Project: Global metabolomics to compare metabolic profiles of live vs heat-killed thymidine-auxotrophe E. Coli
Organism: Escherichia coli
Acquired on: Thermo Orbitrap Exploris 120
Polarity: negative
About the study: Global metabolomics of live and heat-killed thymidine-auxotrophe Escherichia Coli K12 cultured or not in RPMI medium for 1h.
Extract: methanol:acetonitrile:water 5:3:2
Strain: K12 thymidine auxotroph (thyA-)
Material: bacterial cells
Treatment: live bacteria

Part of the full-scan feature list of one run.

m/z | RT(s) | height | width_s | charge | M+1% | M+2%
206.929 | 44 | 4.9e4 | 2 | - | - | -
94.981 | 45 | 1.0e5 | 23 | - | - | -
195.906 | 45 | 8.2e4 | 6 | - | - | -
194.906 | 45 | 5.9e5 | 7 | - | - | -
235.974 | 46 | 6.4e5 | 8 | 1 | 2 | -
162.893 | 46 | 2.0e5 | 1 | - | - | -
136.892 | 46 | 1.5e5 | 2 | - | - | -
121.030 | 46 | 7.9e4 | 4 | - | - | -
96.960 | 46 | 6.3e4 | 8 | - | - | -
118.927 | 46 | 5.0e4 | 6 | - | - | -
177.968 | 46 | 3.0e5 | 5 | - | - | -
130.087 | 46 | 2.3e5 | 4 | - | - | -
160.893 | 47 | 1.4e5 | 1 | - | - | -
93.021 | 47 | 1.3e5 | 2 | - | - | -
126.965 | 47 | 5.5e5 | 2 | - | - | -
162.893 | 47 | 2.3e5 | 2 | - | - | -
89.024 | 47 | 1.8e5 | 12 | - | - | -
160.893 | 48 | 1.6e5 | 2 | - | - | -
121.016 | 48 | 1.2e5 | 1 | - | - | -
84.991 | 48 | 1.1e5 | 2 | - | - | -
235.974 | 49 | 6.8e5 | 2 | - | - | -
159.894 | 49 | 1.6e5 | 15 | - | - | -
162.893 | 49 | 2.5e5 | 10 | - | - | -
121.030 | 49 | 7.8e4 | 5 | - | - | -
93.021 | 50 | 1.3e5 | 5 | - | - | -
80.002 | 50 | 1.0e5 | 6 | - | - | -
84.991 | 50 | 1.0e5 | 50 | - | - | -
136.892 | 50 | 1.9e5 | 5 | - | - | -
143.916 | 50 | 8.0e4 | 8 | - | - | -
117.929 | 51 | 2.0e5 | 13 | - | - | -
98.025 | 51 | 8.6e4 | 2 | - | - | -
118.016 | 51 | 6.3e4 | 12 | - | - | -
121.016 | 52 | 1.3e5 | 14 | - | - | -
93.021 | 52 | 1.3e5 | 4 | - | - | -
126.965 | 53 | 5.5e5 | 4 | - | - | -
164.896 | 53 | 1.1e5 | 60 | - | - | -
66.010 | 53 | 1.6e5 | 8 | - | - | -
126.965 | 54 | 5.4e5 | 1 | - | - | -
141.017 | 54 | 5.8e5 | 2 | - | - | -
160.893 | 54 | 1.7e5 | 9 | - | - | -
176.950 | 54 | 8.1e4 | 13 | - | - | -
112.986 | 55 | 3.0e5 | 16 | - | - | -
126.965 | 55 | 5.5e5 | 4 | - | - | -
121.030 | 55 | 7.4e4 | 5 | 1 | 17 | -
118.927 | 55 | 5.2e4 | 6 | - | - | -
134.895 | 57 | 6.1e5 | 5 | - | - | -
136.892 | 57 | 2.0e5 | 1 | - | - | -
176.970 | 57 | 8.8e4 | 25 | - | - | -
120.032 | 58 | 3.4e5 | 5 | - | - | -
98.025 | 59 | 9.1e4 | 9 | - | - | -
109.041 | 59 | 5.4e4 | 11 | - | - | -
117.929 | 59 | 1.7e5 | 2 | - | - | -
164.072 | 59 | 1.5e5 | 2 | - | - | -
112.999 | 59 | 1.0e5 | 2 | - | - | -
134.047 | 60 | 1.5e5 | 5 | 1 | 7 | -
141.017 | 60 | 5.0e5 | 4 | - | - | -
121.030 | 60 | 7.9e4 | 3 | - | - | -
136.892 | 60 | 1.9e5 | 2 | - | - | -
120.032 | 61 | 3.5e5 | 5 | - | - | -
96.970 | 61 | 3.2e5 | 5 | - | - | -
162.893 | 61 | 2.2e5 | 1 | - | - | -
134.895 | 61 | 4.7e5 | 2 | - | - | -
201.026 | 61 | 1.1e5 | 19 | - | - | -
162.893 | 61 | 2.3e5 | 3 | - | - | -
177.968 | 62 | 4.0e5 | 16 | - | - | -
80.002 | 62 | 1.1e5 | 23 | - | - | -
118.927 | 62 | 5.4e4 | 24 | - | - | -
126.965 | 62 | 5.5e5 | 4 | - | - | -
93.021 | 62 | 1.3e5 | 5 | - | - | -
143.916 | 62 | 1.1e5 | 11 | - | - | -
83.025 | 63 | 2.8e5 | 17 | - | - | -
160.893 | 63 | 1.6e5 | 4 | - | - | -
159.894 | 63 | 1.4e5 | 2 | - | - | -
136.892 | 64 | 1.5e5 | 1 | - | - | -
177.968 | 64 | 4.0e5 | 5 | - | - | -
126.965 | 64 | 5.5e5 | 2 | - | - | -
98.025 | 64 | 8.1e4 | 2 | - | - | -
83.025 | 65 | 2.7e5 | 3 | - | - | -
141.017 | 65 | 5.2e5 | 14 | - | - | -
160.893 | 65 | 1.6e5 | 2 | - | - | -
89.024 | 66 | 1.7e5 | 27 | - | - | -
163.953 | 66 | 1.0e5 | 25 | - | - | -
121.016 | 66 | 1.2e5 | 2 | - | - | -
121.030 | 66 | 8.1e4 | 6 | - | - | -
160.893 | 66 | 1.5e5 | 2 | - | - | -
93.021 | 66 | 1.4e5 | 12 | - | - | -
162.893 | 67 | 2.3e5 | 4 | - | - | -
159.894 | 68 | 1.5e5 | 1 | - | - | -
83.025 | 68 | 2.9e5 | 3 | - | - | -
101.024 | 68 | 1.0e5 | 5 | - | - | -
160.893 | 68 | 1.5e5 | 3 | - | - | -
159.894 | 68 | 1.5e5 | 1 | - | - | -
94.981 | 69 | 8.8e4 | 25 | - | - | -
161.022 | 69 | 1.3e5 | 8 | - | - | -
164.072 | 70 | 2.6e5 | 14 | 1 | 11 | -
177.968 | 70 | 3.7e5 | 2 | - | - | -
217.003 | 70 | 3.3e5 | 33 | - | - | -
98.025 | 70 | 9.0e4 | 2 | - | - | -
118.016 | 70 | 6.1e4 | 6 | - | - | -
66.010 | 71 | 1.5e5 | 13 | - | - | -
